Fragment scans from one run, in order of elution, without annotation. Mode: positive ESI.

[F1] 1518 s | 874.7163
m/z	intensité (%)
184.076	100
185.066	30
186.040	10
609.715	3
610.643	2
689.761	19

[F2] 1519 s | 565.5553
m/z	intensité (%)
113.066	19
123.099	7
127.057	24
137.065	7
141.070	17
151.157	7
155.097	23
165.155	5
169.152	30
179.191	5
183.180	24
197.175	18
221.216	3
225.225	5
239.200	22
239.849	4
253.233	52
257.280	9
263.241	3
291.331	47
297.317	46
309.348	100

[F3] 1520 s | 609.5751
m/z	intensité (%)
137.051	11
138.102	6
151.060	11
152.075	6
165.122	5
166.151	4
179.161	4
180.181	4
193.157	5
194.243	4
249.199	17
250.291	24
267.240	100
268.231	97
269.198	21
323.329	4
326.324	7
367.290	6
591.683	30

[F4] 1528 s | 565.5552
m/z	intensité (%)
113.064	23
123.055	5
127.056	21
137.106	5
139.069	3
141.032	20
151.086	4
155.089	27
169.138	30
183.129	25
193.200	3
197.182	24
207.201	3
221.107	3
239.233	24
253.207	44
263.254	3
281.234	3
291.297	50
292.357	2
297.305	44
309.230	100

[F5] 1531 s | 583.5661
m/z	intensité (%)
148.120	7
239.038	5
283.353	4
285.273	3
308.853	5
312.345	5
313.279	21
362.100	3
429.664	3
455.515	4
461.373	5
473.433	3
484.388	7
507.536	6
512.341	6
524.350	5
537.404	3
538.835	3
565.589	100
566.830	13
567.553	3
574.276	9

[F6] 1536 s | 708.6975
m/z	intensité (%)
214.255	2
309.205	3
328.405	2
397.330	3
434.260	5
445.514	3
522.701	6
565.459	3
577.583	3
592.855	2
593.461	5
632.742	32
648.774	8
650.658	100
652.278	4
654.673	3
663.603	21
664.414	3
673.640	9
680.431	6
690.656	34
691.695	7

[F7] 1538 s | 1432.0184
m/z	intensité (%)
561.731	23
609.640	73
637.667	36
738.524	28
811.510	30
813.629	35
825.358	39
840.184	40
848.126	44
856.784	44
857.403	100
869.488	27
871.095	25
1053.527	34
1109.034	59
1175.161	29
1206.935	49
1386.409	25
1393.278	37
1401.049	38
1406.392	37
1413.987	59

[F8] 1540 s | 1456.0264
m/z	intensité (%)
576.617	42
603.752	21
604.815	38
605.666	29
606.680	34
849.972	17
850.703	55
851.646	75
852.654	55
853.504	53
854.471	22
863.797	18
865.664	17
877.844	55
878.662	59
879.701	100
880.667	67
881.620	47
1132.950	18
1220.121	18
1438.082	24
1439.075	16

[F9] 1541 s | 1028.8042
m/z	intensité (%)
504.432	64
522.428	23
607.606	10
667.647	12
746.799	26
764.623	100
772.726	6
774.711	6
844.795	4
846.073	18
879.636	5
938.985	7
969.690	13
970.705	6
971.944	7
982.846	33
985.731	8
992.885	9
998.997	78
999.817	7
1010.820	43
1011.753	13

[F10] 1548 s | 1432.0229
m/z	intensité (%)
496.392	5
575.509	12
577.617	13
578.720	31
579.645	22
580.643	17
612.773	7
827.759	5
839.704	9
851.690	15
852.576	45
853.458	44
854.788	100
855.750	18
857.561	20
871.590	12
879.735	8
1094.118	7
1108.896	6
1371.285	6
1372.328	10
1417.210	5

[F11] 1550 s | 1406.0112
m/z	intensité (%)
551.632	12
579.646	65
580.541	21
757.279	52
803.647	56
813.592	39
826.681	76
827.410	66
828.711	51
829.669	100
831.462	54
853.500	29
854.459	31
855.682	55
857.714	45
1038.004	61
1149.730	43
1229.007	42
1253.602	23
1346.076	61
1388.009	14
1390.021	44

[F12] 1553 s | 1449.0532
m/z	intensité (%)
549.652	11
573.514	17
577.637	34
603.772	11
720.568	11
827.403	20
845.506	34
846.609	13
849.642	19
853.564	29
854.537	31
856.705	48
871.739	24
872.552	56
873.668	100
874.681	99
899.620	60
900.647	33
1193.842	11
1383.021	15
1399.816	14
1431.279	46

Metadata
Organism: Homo sapiens
Instrument: LTQ Orbitrap Velos
Method: positive ion mode lipidomics, LC-MS/MS
Strain: HEK293T cell line
Material: cultured cells (lipid extract)
Genotype: empty vector control
Title: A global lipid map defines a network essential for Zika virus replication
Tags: lipidomics, Zika virus
